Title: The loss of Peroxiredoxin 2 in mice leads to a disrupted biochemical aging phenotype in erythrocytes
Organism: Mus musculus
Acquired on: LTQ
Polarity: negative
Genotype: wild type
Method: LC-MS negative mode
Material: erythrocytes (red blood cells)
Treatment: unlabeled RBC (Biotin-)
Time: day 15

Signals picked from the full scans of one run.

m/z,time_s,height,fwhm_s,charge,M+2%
306.4,381,1.9e3,4,-,-
480.7,381,1.7e3,2,-,-
605.9,381,1.5e3,3,-,-
350.2,381,1.5e3,3,-,-
268.1,381,1.4e3,5,-,-
572.8,381,1.4e3,4,-,-
546.5,381,1.3e3,2,-,-
562.9,381,1.3e3,3,-,-
665.3,381,1.0e3,2,-,-
584.2,381,9.9e2,3,-,-
104.2,381,9.1e3,16,-,-
189.3,381,8.6e3,6,-,-
400.7,381,4.9e3,12,1,-
417.8,381,3.0e3,5,-,-
416.8,381,2.6e3,4,-,-
305.1,381,2.4e3,3,-,-
346.7,381,2.3e3,2,-,-
342.4,381,2.2e3,9,-,-
379.8,381,2.2e3,8,-,-
444.7,381,1.9e3,4,-,-
373.7,381,1.9e3,4,-,-
324.4,381,1.8e3,4,-,-
587.7,381,1.4e3,4,-,-
228.3,382,1.1e4,7,-,-
233.1,382,5.4e3,4,-,-
440.5,382,5.3e3,10,-,-
245.1,382,5.2e3,4,-,-
274.9,382,4.4e3,10,-,-
118.2,382,4.1e3,13,-,-
366.6,382,3.9e3,3,-,-
265.2,382,3.1e3,7,-,-
258.3,382,2.8e3,9,-,-
350.6,382,2.5e3,5,-,-
431.3,382,2.3e3,3,-,-
442.5,382,2.2e3,3,-,-
288.6,382,2.2e3,2,-,-
532.2,382,1.8e3,4,-,-
437.9,382,1.7e3,3,-,-
541.3,382,1.6e3,2,-,-
519.2,382,1.5e3,4,-,-
479.8,382,1.3e3,4,-,-
414.6,382,1.3e3,3,-,-
498.8,382,1.2e3,6,-,-
666.4,382,1.1e3,3,-,-
512.7,382,1.1e3,4,-,-
251.4,382,6.3e3,7,-,-
365.3,382,3.6e3,3,-,-
234.1,382,2.9e3,2,-,-
431.5,382,2.4e3,6,-,-
266.4,382,2.4e3,6,-,-
238.2,382,2.2e3,9,-,-
413.6,382,2.0e3,6,-,-
760.4,382,1.9e3,2,-,-
407.8,382,1.9e3,7,-,-
390.7,382,1.5e3,3,-,-
276.0,382,1.5e3,10,-,-
659.8,382,1.2e3,3,-,-
398.7,383,3.7e3,4,-,-
371.8,383,2.4e3,3,-,-
287.5,383,2.4e3,5,-,-
264.1,383,2.2e3,4,-,-
427.8,383,2.1e3,6,-,-
388.8,383,2.0e3,5,-,-
337.2,383,1.9e3,4,-,-
433.7,383,1.8e3,4,-,-
355.9,383,1.7e3,6,-,-
404.8,383,1.6e3,6,-,-
587.1,383,1.4e3,4,-,-
620.6,383,1.3e3,2,-,-
534.3,383,1.1e3,3,-,-
536.7,383,1.1e3,6,-,-
478.2,383,2.0e3,3,-,-
419.9,383,2.0e3,6,-,-
446.0,383,1.7e3,5,-,-
468.6,383,1.5e3,3,-,-
240.2,383,1.4e3,7,-,-
464.6,383,1.3e3,3,-,-
574.3,383,1.2e3,4,-,-
421.6,383,1.2e3,4,-,-
605.4,383,1.2e3,3,-,-
360.9,383,1.2e3,4,-,-
273.1,384,6.3e3,3,-,-
485.6,384,2.1e3,2,-,-
335.5,384,1.5e3,3,-,-
481.8,384,1.4e3,3,-,-
368.7,384,1.3e3,3,-,-
324.4,384,1.2e3,6,-,-
406.3,384,1.2e3,3,-,-
630.2,384,1.1e3,2,-,-
637.1,384,9.7e2,2,-,-
650.4,384,9.7e2,2,-,-
250.4,384,3.9e3,3,-,-
270.3,384,3.6e3,6,-,-
484.8,384,2.5e3,3,-,-
471.1,384,2.2e3,3,-,-
474.5,384,2.0e3,3,-,-
420.5,384,1.8e3,5,-,-
401.2,384,1.7e3,3,-,-
445.4,384,1.6e3,2,-,-
354.1,384,1.4e3,2,-,-
467.0,384,1.3e3,5,-,-
449.7,384,1.2e3,4,-,-
520.8,384,1.2e3,7,-,-
612.7,384,2.3e3,3,-,-
392.3,384,2.2e3,4,-,-
370.6,384,1.8e3,3,-,-
441.7,384,1.6e3,3,-,-
467.7,384,1.4e3,4,-,-
425.6,384,1.3e3,3,-,-
522.2,384,1.3e3,6,-,-
404.4,384,1.2e3,3,-,-
444.5,384,1.1e3,2,-,-
770.9,384,9.8e2,3,-,-
358.4,384,9.7e2,5,-,-
517.7,384,9.6e2,3,-,-
411.2,384,9.4e2,2,-,-
461.8,385,2.4e3,2,-,-
500.7,385,1.9e3,5,-,-
423.3,385,1.9e3,3,-,-
414.4,385,1.7e3,4,-,-
402.0,385,1.7e3,3,-,-
449.1,385,1.7e3,3,-,-
457.4,385,1.7e3,2,-,-
294.1,385,1.5e3,3,-,-
341.4,385,1.5e3,7,-,-
342.3,385,1.4e3,4,-,-
454.6,385,1.4e3,7,-,-
338.6,385,3.2e3,3,-,-
248.3,385,2.8e3,7,-,-
540.2,385,2.3e3,1,-,-
326.1,385,2.1e3,4,-,-
465.8,385,2.0e3,3,-,-
468.4,385,1.8e3,3,-,-
393.9,385,1.6e3,6,-,-
483.6,385,1.5e3,3,-,-
462.9,385,1.4e3,7,-,-
382.3,385,1.3e3,4,-,-
559.5,385,1.2e3,2,-,-
497.9,385,1.0e3,4,-,-
676.1,385,9.5e2,4,-,-
374.4,385,9.5e2,2,-,-
288.9,386,2.3e3,4,-,-
453.4,386,1.6e3,3,-,-
477.7,386,1.5e3,3,-,-
411.6,386,9.9e2,4,-,-
292.4,386,9.9e2,6,-,-
492.1,386,9.8e2,2,-,-
470.0,386,9.4e2,4,-,-
582.7,386,9.2e2,3,-,-
247.0,386,2.6e3,3,-,-
410.0,386,1.7e3,2,1,-
532.4,386,1.4e3,4,-,-
496.4,387,2.3e3,2,-,-
412.9,387,2.3e3,4,-,-
218.2,387,2.1e3,11,-,-
452.6,387,1.6e3,3,-,-
430.7,387,1.3e3,4,-,-
460.1,387,1.2e3,5,-,-
468.9,387,1.0e3,6,-,-
562.5,387,1.0e3,5,-,-
402.5,387,9.2e2,4,-,-
436.6,387,1.5e3,5,-,-
482.8,387,1.4e3,4,-,-
357.7,387,1.3e3,8,-,-
416.4,387,1.2e3,5,-,-
474.2,387,1.1e3,4,-,-
451.4,387,1.0e3,4,-,-
574.8,387,1.0e3,8,-,-
552.7,387,9.6e2,3,-,-
268.4,388,1.8e3,6,-,-
340.3,388,1.6e3,3,-,-
395.1,388,1.4e3,6,-,-
432.7,388,1.4e3,4,-,-
405.4,388,1.3e3,4,-,-
517.1,388,1.1e3,4,-,-
273.9,388,2.3e3,6,-,-
315.0,388,2.1e3,5,-,-
339.2,388,1.9e3,5,-,-
343.4,388,1.4e3,4,-,-
424.5,388,1.2e3,4,-,-
504.5,388,1.2e3,5,-,-
568.2,388,9.9e2,4,-,-
592.7,388,9.8e2,3,-,-
551.4,388,9.4e2,4,-,-
250.6,388,4.7e3,7,-,-
434.5,388,1.7e3,3,-,-
437.9,388,1.4e3,4,-,-
382.8,388,1.0e3,4,-,-
321.5,388,9.9e2,7,-,-
349.4,388,9.5e2,5,-,-
487.2,388,9.2e2,6,-,-
310.7,389,1.8e3,6,-,-
308.5,389,1.6e3,3,-,-
584.6,389,1.4e3,3,-,-
540.9,389,1.1e3,3,-,-
431.1,389,9.2e2,4,-,-
144.3,389,5.3e3,13,-,-
476.0,389,1.4e3,6,-,-
377.8,389,1.2e3,4,-,-
310.2,389,1.1e3,8,-,-
